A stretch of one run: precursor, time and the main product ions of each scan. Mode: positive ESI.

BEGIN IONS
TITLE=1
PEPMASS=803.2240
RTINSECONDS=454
764.275 9
764.527 13
765.017 9
765.266 13
765.516 10
767.527 9
767.777 12
768.034 12
783.200 9
783.540 69
783.875 71
784.209 32
784.541 21
800.798 13
801.051 14
801.305 10
801.542 27
803.223 100
END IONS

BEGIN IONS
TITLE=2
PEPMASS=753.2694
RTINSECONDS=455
438.279 3
473.973 3
554.364 4
612.413 3
685.433 7
686.447 4
700.481 3
733.001 3
738.506 6
738.759 9
739.007 6
739.267 4
749.511 3
749.849 3
750.190 3
750.754 3
751.006 4
753.270 100
END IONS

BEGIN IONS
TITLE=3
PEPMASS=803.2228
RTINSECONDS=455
754.019 8
754.515 9
764.526 10
765.521 8
767.528 7
767.780 9
768.034 14
783.541 71
783.874 68
784.209 42
784.545 22
784.879 7
799.553 8
800.547 11
800.802 12
801.052 13
801.542 21
803.224 100
END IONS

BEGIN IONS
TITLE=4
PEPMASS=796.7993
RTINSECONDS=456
753.019 42
753.269 61
753.520 70
753.767 40
754.012 29
754.259 29
754.514 20
754.756 19
764.528 15
779.779 16
780.022 14
793.202 42
793.292 18
793.545 42
793.876 16
794.040 15
794.536 22
796.799 100
END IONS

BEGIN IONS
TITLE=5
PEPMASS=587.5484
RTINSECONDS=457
90.939 1
104.955 4
107.934 1
172.953 3
176.038 3
184.865 4
186.969 6
237.090 1
240.946 1
268.981 1
323.146 1
343.212 1
519.258 13
520.262 4
521.269 1
585.529 2
587.547 100
END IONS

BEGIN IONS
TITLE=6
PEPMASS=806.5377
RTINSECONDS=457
764.527 9
765.517 9
767.779 12
768.031 11
768.279 8
783.201 10
783.539 62
783.876 76
784.208 50
784.542 28
784.877 10
790.786 8
802.888 70
803.223 100
803.555 68
803.889 40
804.223 15
804.554 10
END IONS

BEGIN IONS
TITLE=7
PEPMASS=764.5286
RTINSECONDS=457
186.100 1
186.972 1
409.257 2
438.282 2
467.300 1
496.326 2
525.852 1
583.393 1
685.435 6
686.440 2
700.477 2
743.502 1
743.743 1
753.020 2
753.274 4
753.518 2
761.507 1
764.529 100
END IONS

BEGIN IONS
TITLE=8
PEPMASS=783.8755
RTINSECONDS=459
739.009 2
764.190 4
764.274 2
764.528 7
764.861 3
765.267 2
765.520 2
767.526 3
767.778 6
768.030 4
768.283 3
780.024 2
780.274 3
780.525 2
781.535 2
782.043 4
782.289 7
783.875 100
END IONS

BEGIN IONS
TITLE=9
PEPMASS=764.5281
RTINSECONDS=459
389.240 1
438.276 1
467.302 2
496.822 2
525.345 1
612.409 1
685.436 7
686.437 4
721.725 1
743.493 1
744.246 2
753.017 3
753.270 5
753.520 4
753.769 2
761.510 1
762.490 1
764.527 100
END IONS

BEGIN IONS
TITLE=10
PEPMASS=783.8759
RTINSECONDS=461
739.011 2
764.192 4
764.526 5
764.863 2
765.020 2
765.196 2
765.267 2
767.527 3
767.780 6
768.033 4
768.282 3
768.529 2
780.023 3
780.276 3
780.526 2
782.041 3
782.287 6
783.875 100
END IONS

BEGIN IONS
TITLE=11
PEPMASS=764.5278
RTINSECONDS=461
102.092 2
380.237 2
467.305 2
496.325 2
685.435 12
686.439 4
728.489 2
742.998 2
743.501 2
743.755 2
744.000 3
753.018 3
753.272 7
753.522 3
754.010 2
761.519 2
762.019 2
764.526 100
END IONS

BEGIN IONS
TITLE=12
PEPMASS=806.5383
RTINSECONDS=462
764.525 6
767.528 6
767.779 9
768.030 9
768.279 6
783.540 66
783.876 71
784.209 46
784.544 23
784.880 9
790.782 6
802.888 75
803.221 100
803.557 80
803.892 41
804.227 19
804.301 7
804.555 13
END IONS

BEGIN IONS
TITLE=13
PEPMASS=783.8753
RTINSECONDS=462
738.758 1
764.195 2
764.274 2
764.526 4
764.864 2
765.512 1
765.767 1
767.529 3
767.781 4
768.028 4
768.282 3
768.531 2
780.024 2
780.278 3
780.523 3
782.037 4
782.288 6
783.875 100
END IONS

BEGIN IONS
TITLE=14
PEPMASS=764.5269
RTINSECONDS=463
186.970 2
409.261 2
467.305 2
525.345 2
554.369 3
612.418 2
670.456 2
685.437 14
686.442 4
739.183 2
743.499 2
743.753 2
753.017 6
753.267 10
753.518 6
753.773 3
761.761 2
764.527 100
END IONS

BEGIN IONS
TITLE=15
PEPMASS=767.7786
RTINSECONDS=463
685.438 12
753.017 13
753.269 23
753.522 15
753.772 12
754.017 6
764.193 56
764.277 14
764.525 100
764.773 12
764.862 56
765.019 12
765.197 31
765.265 15
765.525 24
765.761 10
766.015 6
767.780 59
END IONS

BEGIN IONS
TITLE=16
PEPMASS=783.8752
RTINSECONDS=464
467.302 1
738.756 1
764.195 2
764.529 3
764.865 1
765.517 1
767.528 2
767.778 5
768.031 3
768.282 2
768.524 1
780.028 3
780.273 3
780.526 3
781.530 2
782.043 3
782.290 6
783.874 100
END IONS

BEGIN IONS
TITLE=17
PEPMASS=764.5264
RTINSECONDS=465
438.285 4
519.259 3
554.366 3
612.412 3
670.458 3
685.438 19
686.441 7
699.476 3
728.498 3
728.742 3
743.251 5
743.755 4
753.015 8
753.268 10
753.523 4
753.754 4
761.432 3
764.526 100
END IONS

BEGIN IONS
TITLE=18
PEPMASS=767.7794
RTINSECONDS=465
685.438 16
753.016 13
753.268 23
753.518 20
753.767 17
754.021 7
764.192 43
764.275 24
764.527 100
764.774 12
764.861 57
765.022 17
765.194 28
765.266 14
765.521 24
765.764 14
766.015 8
767.779 64
END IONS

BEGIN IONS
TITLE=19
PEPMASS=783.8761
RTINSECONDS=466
738.507 1
739.012 1
764.193 2
764.277 2
764.528 3
765.263 1
767.529 3
767.781 4
768.030 4
768.284 3
768.533 1
780.028 2
780.280 3
780.527 2
781.542 1
782.042 3
782.290 5
783.875 100
END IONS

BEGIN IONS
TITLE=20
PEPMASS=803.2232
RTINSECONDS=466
753.518 4
754.010 4
767.528 3
767.780 5
768.031 4
768.281 4
783.542 41
783.875 46
784.212 28
784.544 14
784.880 6
799.552 5
800.549 4
800.801 8
801.048 8
801.306 4
801.545 6
803.222 100
END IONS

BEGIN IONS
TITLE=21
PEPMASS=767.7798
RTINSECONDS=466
685.437 19
686.441 11
753.021 19
753.270 28
753.520 27
753.772 15
754.021 9
764.191 49
764.275 27
764.527 100
764.774 21
764.861 56
765.023 17
765.197 27
765.268 17
765.522 35
765.767 14
767.780 80
END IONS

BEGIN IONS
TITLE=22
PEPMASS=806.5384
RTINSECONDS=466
767.529 5
767.781 9
768.032 5
768.285 4
783.541 50
783.875 59
784.210 46
784.545 21
784.879 8
790.783 5
802.550 4
802.888 66
803.223 100
803.558 67
803.892 34
804.226 15
804.303 4
804.558 10
END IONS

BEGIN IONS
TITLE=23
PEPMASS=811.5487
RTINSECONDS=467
764.527 17
767.527 15
767.779 31
768.030 25
768.284 20
768.531 13
783.539 94
783.875 100
784.209 71
784.542 38
784.873 18
785.212 12
791.032 12
796.800 15
797.050 11
797.306 10
808.057 10
811.559 24
END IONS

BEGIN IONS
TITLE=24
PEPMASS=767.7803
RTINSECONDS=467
685.438 23
686.441 10
753.019 25
753.271 29
753.519 28
753.771 19
754.015 11
764.192 40
764.277 26
764.527 79
764.774 23
764.861 55
765.023 15
765.192 25
765.269 16
765.524 23
765.764 13
767.780 100
END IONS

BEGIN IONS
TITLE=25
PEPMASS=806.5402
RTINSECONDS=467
767.527 6
767.780 9
768.030 7
768.284 4
783.541 56
783.875 60
784.210 40
784.545 23
784.879 8
791.031 4
802.547 4
802.888 60
803.224 100
803.557 75
803.892 35
804.227 14
804.304 4
804.555 9
END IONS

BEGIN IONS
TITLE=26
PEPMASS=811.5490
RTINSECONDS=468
753.274 14
767.531 21
767.778 36
768.030 23
768.280 23
768.536 11
783.541 92
783.876 100
784.209 73
784.544 35
784.883 23
785.212 11
790.786 14
791.036 12
791.288 10
796.798 15
797.056 14
797.308 10
END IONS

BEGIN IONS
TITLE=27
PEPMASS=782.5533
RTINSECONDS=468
738.509 23
738.761 18
764.276 25
764.529 35
767.519 25
767.781 51
768.030 46
768.280 25
778.788 45
779.036 62
779.289 55
779.528 80
779.777 89
780.027 100
780.278 68
780.529 52
780.779 27
781.022 15
END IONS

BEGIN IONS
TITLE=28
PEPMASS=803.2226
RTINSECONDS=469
764.522 4
767.526 5
767.777 6
768.031 7
780.031 3
782.288 3
782.540 5
783.541 41
783.875 51
784.211 31
784.544 12
784.883 7
800.551 4
800.799 6
801.049 7
801.304 7
801.540 5
803.222 100
END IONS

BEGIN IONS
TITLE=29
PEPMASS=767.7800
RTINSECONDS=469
685.438 28
686.441 13
753.020 23
753.269 33
753.518 33
753.770 18
754.016 11
764.193 35
764.276 32
764.527 91
764.777 21
764.862 44
765.023 14
765.198 16
765.267 18
765.520 25
765.763 11
767.779 100
END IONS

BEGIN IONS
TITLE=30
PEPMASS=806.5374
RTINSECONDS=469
767.530 5
767.778 7
768.032 6
768.528 3
783.539 50
783.875 62
784.208 40
784.543 19
784.879 5
790.787 4
802.549 5
802.887 64
803.223 100
803.556 73
803.893 36
804.225 15
804.304 5
804.557 9
END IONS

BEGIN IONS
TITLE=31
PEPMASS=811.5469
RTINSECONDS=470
753.266 11
764.524 9
767.528 25
767.779 24
768.031 27
768.284 15
768.527 10
769.021 9
783.541 91
783.876 100
784.208 65
784.540 29
784.877 20
785.212 12
791.034 11
796.803 12
797.055 11
808.554 9
END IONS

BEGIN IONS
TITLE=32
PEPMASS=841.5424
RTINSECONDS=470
783.542 80
783.876 100
784.211 80
784.546 37
784.879 15
785.215 4
796.799 7
797.049 9
797.303 5
797.560 3
817.562 4
817.894 4
818.233 4
827.554 3
837.574 4
837.826 3
838.067 3
838.319 3
END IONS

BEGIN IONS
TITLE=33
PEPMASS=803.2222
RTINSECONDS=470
764.266 3
764.523 3
767.528 3
767.778 5
768.033 5
782.543 4
782.789 3
783.539 41
783.874 44
784.208 30
784.543 15
784.878 6
800.545 4
800.795 7
801.048 6
801.304 4
801.546 5
803.221 100
END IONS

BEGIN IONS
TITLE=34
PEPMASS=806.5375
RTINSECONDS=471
767.528 5
767.779 8
768.029 6
768.282 4
783.540 51
783.874 60
784.208 38
784.542 21
784.877 10
791.033 3
802.547 5
802.887 69
803.222 100
803.556 76
803.889 36
804.226 15
804.304 5
804.553 8
END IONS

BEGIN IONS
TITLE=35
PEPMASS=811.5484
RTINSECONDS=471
753.269 10
753.523 13
767.527 17
767.778 24
768.029 26
768.282 14
768.775 10
783.540 83
783.875 100
784.208 65
784.543 40
784.879 22
785.208 10
791.279 10
796.547 10
796.799 15
808.057 9
811.559 22
END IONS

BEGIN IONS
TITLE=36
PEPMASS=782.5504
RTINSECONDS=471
738.756 20
764.279 23
764.527 21
767.528 31
767.781 66
768.029 52
768.284 29
768.523 25
778.785 44
779.036 59
779.287 36
779.527 72
779.776 100
780.024 84
780.278 75
780.527 54
780.776 30
782.540 72
END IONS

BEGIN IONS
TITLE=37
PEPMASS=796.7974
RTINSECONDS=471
753.013 41
753.270 77
753.518 72
753.769 39
754.014 24
754.267 30
754.508 31
779.035 22
779.777 28
793.206 72
793.297 23
793.544 85
793.874 41
794.042 22
794.284 27
794.537 30
794.785 23
796.802 100
END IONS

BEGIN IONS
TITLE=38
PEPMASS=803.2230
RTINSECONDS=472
753.519 3
767.527 3
767.780 5
768.027 6
782.543 3
782.789 3
783.541 41
783.875 49
784.211 31
784.544 15
784.879 6
799.551 3
800.549 6
800.802 6
801.047 6
801.302 5
801.545 5
803.223 100
END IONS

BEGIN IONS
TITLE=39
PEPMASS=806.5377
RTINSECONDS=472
767.531 5
767.781 7
768.034 4
768.283 4
783.541 50
783.875 61
784.209 32
784.545 21
784.879 9
791.038 3
802.550 5
802.888 71
803.224 100
803.557 75
803.891 38
804.226 16
804.306 3
804.558 9
END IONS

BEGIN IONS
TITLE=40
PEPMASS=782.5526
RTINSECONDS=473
738.511 17
764.277 24
764.524 34
767.529 38
767.782 50
768.029 45
768.286 35
768.531 17
768.777 17
778.789 41
779.037 56
779.287 47
779.528 83
779.777 100
780.027 97
780.277 71
780.528 46
780.779 20
END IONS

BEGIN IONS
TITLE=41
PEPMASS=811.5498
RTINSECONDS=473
753.267 11
753.518 8
753.772 8
767.533 14
767.780 27
768.032 29
768.284 11
768.528 11
769.017 9
783.541 82
783.875 100
784.209 61
784.546 35
784.876 20
785.213 11
796.801 10
797.055 10
811.558 20
END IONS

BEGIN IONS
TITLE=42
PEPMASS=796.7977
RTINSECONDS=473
753.017 40
753.270 81
753.520 66
753.771 36
754.019 23
778.787 20
779.039 19
779.527 23
780.026 22
793.208 68
793.542 87
793.791 22
793.878 38
794.040 22
794.288 27
794.541 37
794.789 25
796.802 100
END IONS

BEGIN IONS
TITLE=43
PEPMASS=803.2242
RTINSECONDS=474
764.279 3
764.530 2
767.526 4
767.778 5
768.028 5
768.284 3
782.285 3
782.541 3
783.540 34
783.874 41
784.211 27
784.545 14
784.875 5
800.546 4
800.801 8
801.049 6
801.554 4
803.223 100
END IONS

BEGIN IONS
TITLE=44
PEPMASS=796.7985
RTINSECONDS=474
753.019 38
753.270 67
753.520 56
753.772 41
754.017 21
754.260 19
779.528 18
779.778 24
792.872 20
793.206 56
793.295 22
793.542 100
793.878 31
794.039 20
794.286 24
794.537 40
794.787 23
796.802 83
END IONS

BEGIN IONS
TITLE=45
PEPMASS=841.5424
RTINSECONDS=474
783.542 80
783.876 100
784.210 71
784.544 36
784.877 12
785.208 4
796.552 7
796.801 8
797.052 9
797.305 6
797.552 3
805.294 5
817.564 5
817.903 8
818.240 4
837.581 4
837.828 3
838.076 4
END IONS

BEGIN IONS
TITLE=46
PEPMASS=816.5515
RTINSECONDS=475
753.018 24
753.267 23
753.517 25
767.525 25
767.779 23
768.029 40
779.778 26
793.203 28
796.550 43
796.801 74
797.053 54
797.303 38
797.554 30
812.551 25
812.890 36
813.224 27
813.551 28
816.552 100
END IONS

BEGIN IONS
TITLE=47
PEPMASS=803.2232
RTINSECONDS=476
767.528 4
767.784 5
768.030 4
768.284 3
779.775 3
782.291 4
782.542 4
783.540 37
783.875 44
784.211 23
784.545 13
784.878 5
800.546 5
800.799 6
801.048 7
801.303 5
801.548 4
803.223 100
END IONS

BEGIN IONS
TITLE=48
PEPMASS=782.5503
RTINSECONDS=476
764.274 15
764.527 24
764.778 13
767.528 24
767.780 39
768.031 49
768.282 26
768.527 19
778.788 45
779.038 45
779.289 37
779.527 73
779.777 100
780.028 75
780.278 53
780.525 43
780.779 14
782.542 54
END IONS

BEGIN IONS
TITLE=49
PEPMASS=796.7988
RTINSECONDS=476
753.020 47
753.271 60
753.519 67
753.772 39
754.020 26
754.270 17
778.788 20
780.026 19
792.871 17
793.208 61
793.301 19
793.542 72
793.877 36
794.213 18
794.291 19
794.542 30
794.781 17
796.801 100
END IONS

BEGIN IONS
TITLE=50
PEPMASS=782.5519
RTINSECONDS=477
753.269 16
764.275 18
764.532 24
767.527 34
767.779 55
768.030 46
768.282 25
768.529 19
778.784 48
779.036 54
779.287 41
779.528 76
779.776 100
780.029 88
780.275 66
780.528 41
780.777 25
782.541 78
END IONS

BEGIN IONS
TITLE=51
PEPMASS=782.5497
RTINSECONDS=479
764.275 16
764.523 23
764.776 20
767.527 37
767.781 53
768.031 37
768.281 34
768.527 16
778.788 44
779.034 64
779.287 39
779.527 68
779.776 100
780.028 79
780.275 68
780.523 51
780.774 17
782.543 67
END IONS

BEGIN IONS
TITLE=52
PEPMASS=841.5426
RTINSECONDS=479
783.542 65
783.874 100
784.210 60
784.546 29
784.879 14
785.215 6
796.801 12
797.049 9
797.303 6
797.555 4
817.565 6
817.893 8
818.227 5
818.569 4
822.233 5
822.568 5
837.582 6
838.566 5
END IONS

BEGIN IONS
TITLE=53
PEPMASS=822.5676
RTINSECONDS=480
779.528 17
779.778 19
780.027 34
780.278 19
782.290 18
783.540 24
783.877 17
802.217 19
802.548 19
802.887 93
803.223 88
803.555 54
803.890 26
804.231 17
805.291 14
819.553 14
820.051 14
822.572 100
END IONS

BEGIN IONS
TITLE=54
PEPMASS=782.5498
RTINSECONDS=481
753.265 16
764.276 24
764.530 23
767.527 35
767.780 62
768.027 37
768.280 29
768.524 18
778.785 38
779.036 75
779.287 48
779.529 82
779.776 93
780.026 100
780.277 78
780.526 43
780.770 33
782.542 67
END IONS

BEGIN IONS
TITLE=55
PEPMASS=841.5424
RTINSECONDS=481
783.540 86
783.875 100
784.209 74
784.544 31
784.880 14
785.208 7
796.546 6
796.797 9
797.050 9
797.304 6
805.535 7
817.560 6
817.896 12
818.235 7
818.570 5
822.563 8
822.902 4
837.574 5
END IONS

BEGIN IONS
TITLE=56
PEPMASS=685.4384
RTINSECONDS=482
104.958 1
176.042 1
186.970 1
254.962 1
268.979 1
519.256 3
520.263 1
685.438 100
END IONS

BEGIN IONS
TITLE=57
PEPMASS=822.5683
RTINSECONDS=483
779.776 17
780.023 16
780.279 10
782.293 11
783.537 11
802.215 11
802.546 10
802.890 73
803.224 68
803.557 28
803.892 15
804.558 10
805.296 13
805.545 12
818.904 13
820.052 13
820.307 10
822.572 100
END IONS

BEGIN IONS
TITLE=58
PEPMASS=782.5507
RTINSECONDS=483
438.280 17
753.518 17
764.528 24
767.531 41
767.780 58
768.031 51
768.284 31
768.530 26
778.786 54
779.039 63
779.287 53
779.530 100
779.777 100
780.026 95
780.277 83
780.526 56
780.777 23
782.542 81
END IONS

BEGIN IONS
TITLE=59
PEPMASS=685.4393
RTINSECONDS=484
186.970 1
254.962 1
268.983 1
519.261 2
520.256 1
685.439 100
END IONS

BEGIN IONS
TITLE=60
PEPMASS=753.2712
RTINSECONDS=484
435.279 3
496.325 3
554.370 2
685.441 8
686.442 5
732.499 3
736.242 2
736.493 2
738.505 3
738.755 5
739.013 5
749.852 3
750.191 4
750.511 4
750.755 4
751.009 3
751.247 2
753.270 100
END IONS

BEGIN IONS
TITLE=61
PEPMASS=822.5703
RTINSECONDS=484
753.271 9
779.532 11
779.781 13
780.028 15
780.278 15
780.531 9
782.292 13
782.540 10
802.549 14
802.889 69
803.224 80
803.558 39
803.893 23
804.227 13
805.548 15
819.808 12
820.055 10
822.572 100
END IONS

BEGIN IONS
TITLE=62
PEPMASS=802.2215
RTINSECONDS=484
753.014 13
753.271 21
753.522 23
753.771 14
767.529 18
767.780 19
768.033 17
768.283 15
782.295 18
782.544 22
782.792 15
783.542 86
783.875 100
784.214 66
784.547 30
798.554 15
800.551 20
802.218 73
END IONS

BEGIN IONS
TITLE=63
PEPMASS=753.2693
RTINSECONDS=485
88.074 2
438.281 3
519.257 2
679.458 2
685.434 6
686.440 3
738.505 3
738.754 3
739.010 2
739.258 2
749.521 3
749.849 4
750.188 5
750.508 6
750.709 2
750.756 4
751.000 4
753.267 100
END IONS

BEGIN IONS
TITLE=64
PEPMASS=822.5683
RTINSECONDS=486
767.778 8
779.773 13
780.030 10
780.272 9
782.541 10
783.877 9
802.553 15
802.889 58
803.223 62
803.556 40
803.890 25
805.296 9
805.545 11
805.795 10
818.902 10
819.803 12
820.051 11
822.569 100
END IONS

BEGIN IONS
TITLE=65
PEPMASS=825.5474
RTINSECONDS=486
783.541 11
783.870 11
784.211 11
802.550 12
802.887 64
803.221 71
803.557 52
803.894 22
804.227 10
805.293 11
805.543 12
821.897 17
822.236 85
822.569 100
822.901 75
823.065 11
823.239 37
823.572 16
END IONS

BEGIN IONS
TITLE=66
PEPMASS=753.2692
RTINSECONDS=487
435.284 3
438.276 2
525.347 3
554.874 2
583.388 2
685.438 8
686.445 5
736.236 3
738.754 4
739.017 4
749.521 3
749.849 6
750.184 5
750.510 5
750.710 3
751.007 3
751.265 2
753.268 100
END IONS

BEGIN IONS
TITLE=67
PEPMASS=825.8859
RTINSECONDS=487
767.780 7
782.288 8
783.537 9
783.877 8
802.548 11
802.888 55
803.222 68
803.558 40
803.893 23
804.227 8
805.296 8
805.544 8
821.901 7
822.237 60
822.570 100
822.905 65
823.240 28
823.575 12
END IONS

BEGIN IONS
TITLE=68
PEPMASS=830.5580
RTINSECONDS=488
767.778 19
783.538 53
783.873 56
784.205 29
784.544 18
802.889 75
803.222 100
803.556 78
803.892 56
804.225 36
804.556 21
811.560 22
811.813 17
826.817 18
827.233 21
827.309 18
827.559 23
830.565 18
END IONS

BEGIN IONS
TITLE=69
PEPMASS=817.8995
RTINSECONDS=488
753.270 21
753.517 15
753.768 13
779.777 18
780.026 11
782.290 11
793.206 16
793.540 11
796.800 21
797.051 31
797.299 18
815.056 17
815.312 33
815.558 39
815.815 25
816.053 36
816.302 45
817.899 100
END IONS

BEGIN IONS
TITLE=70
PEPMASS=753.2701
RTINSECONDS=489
186.971 2
380.240 3
409.262 3
438.282 2
467.302 3
496.324 2
685.440 8
686.440 5
736.247 2
738.759 2
739.247 2
749.856 7
750.184 5
750.512 6
750.752 3
751.007 2
751.520 2
753.270 100
END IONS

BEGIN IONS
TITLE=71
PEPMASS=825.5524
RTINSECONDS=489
782.290 8
782.542 6
783.538 8
802.546 7
802.891 52
803.222 61
803.558 47
803.893 26
804.231 9
805.296 8
805.539 9
821.902 16
822.236 78
822.571 100
822.905 79
823.240 37
823.574 22
823.910 7
END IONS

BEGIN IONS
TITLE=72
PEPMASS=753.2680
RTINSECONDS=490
473.977 3
496.326 2
583.395 2
612.414 2
641.438 2
685.437 12
686.440 7
736.254 3
738.507 3
738.755 2
739.503 2
749.847 5
750.184 4
750.505 5
750.745 3
751.001 3
751.255 2
753.268 100
END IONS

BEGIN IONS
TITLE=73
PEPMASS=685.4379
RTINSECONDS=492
519.256 1
685.438 100
END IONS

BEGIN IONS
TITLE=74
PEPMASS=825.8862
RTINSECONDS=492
783.537 5
802.211 5
802.889 52
803.222 58
803.558 40
803.891 24
804.224 8
805.295 6
805.546 5
805.798 7
811.308 5
821.898 5
822.236 63
822.569 100
822.820 6
822.905 68
823.239 34
823.570 17
END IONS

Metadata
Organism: Paenibacillus
Instrument: impact HD
Run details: material: bacterial culture extract; treatment: coffee extract; medium: Nutrient Broth; time: 96 h
Dataset: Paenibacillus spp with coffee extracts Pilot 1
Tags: Paenibacillus, Coffee
